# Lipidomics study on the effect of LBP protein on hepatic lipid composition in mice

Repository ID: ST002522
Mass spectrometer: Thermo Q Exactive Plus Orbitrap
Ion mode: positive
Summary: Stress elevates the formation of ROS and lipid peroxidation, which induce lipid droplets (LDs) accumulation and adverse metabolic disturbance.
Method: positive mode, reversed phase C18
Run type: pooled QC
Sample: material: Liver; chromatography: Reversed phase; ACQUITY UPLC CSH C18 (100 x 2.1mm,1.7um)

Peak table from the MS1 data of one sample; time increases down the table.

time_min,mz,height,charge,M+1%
3.39,404.3149,4.0e6,1,30
3.39,250.1772,1.5e6,-,-
3.39,426.2970,1.0e6,-,-
3.41,542.3207,9.6e6,1,27
3.41,590.3209,5.9e6,1,34
3.41,566.3204,5.2e6,1,33
3.41,534.2948,3.4e6,1,30
3.41,424.2814,2.3e6,1,24
3.41,468.3451,1.6e6,1,27
3.41,879.7389,1.3e6,-,-
3.41,780.5501,1.3e6,1,39
3.41,448.2786,1.2e6,1,29
3.41,877.7246,9.7e5,1,75
3.41,531.3644,9.3e5,-,-
3.41,558.2946,8.4e5,1,32
3.49,539.3482,4.8e6,1,32
3.49,517.3662,1.3e6,1,35
3.49,555.3217,8.7e5,1,28
3.52,678.4697,1.3e6,1,37
3.54,700.4514,1.3e6,1,44
3.56,398.4348,1.8e6,1,29
3.61,430.3308,1.3e6,1,29
3.63,565.3634,5.4e6,1,35
3.63,543.3817,1.6e6,1,33
3.63,581.3377,9.9e5,1,32
3.75,328.3201,2.4e6,1,22
3.79,456.4038,1.3e6,1,31
3.84,343.2623,1.3e6,1,25
3.93,552.4014,2.7e6,1,31
3.93,455.3334,1.6e6,1,26
4.00,628.1944,9.4e5,1,58
4.05,454.3881,9.3e5,1,31
4.09,574.3829,1.9e6,1,33
4.09,828.5413,8.6e5,1,45
4.12,812.5401,2.0e6,-,-
4.12,431.3122,1.9e6,1,30
4.14,482.3231,5.2e6,-,-
4.16,532.3361,9.7e5,1,27
4.19,510.3544,5.5e6,1,31
4.26,536.3701,1.0e6,1,40
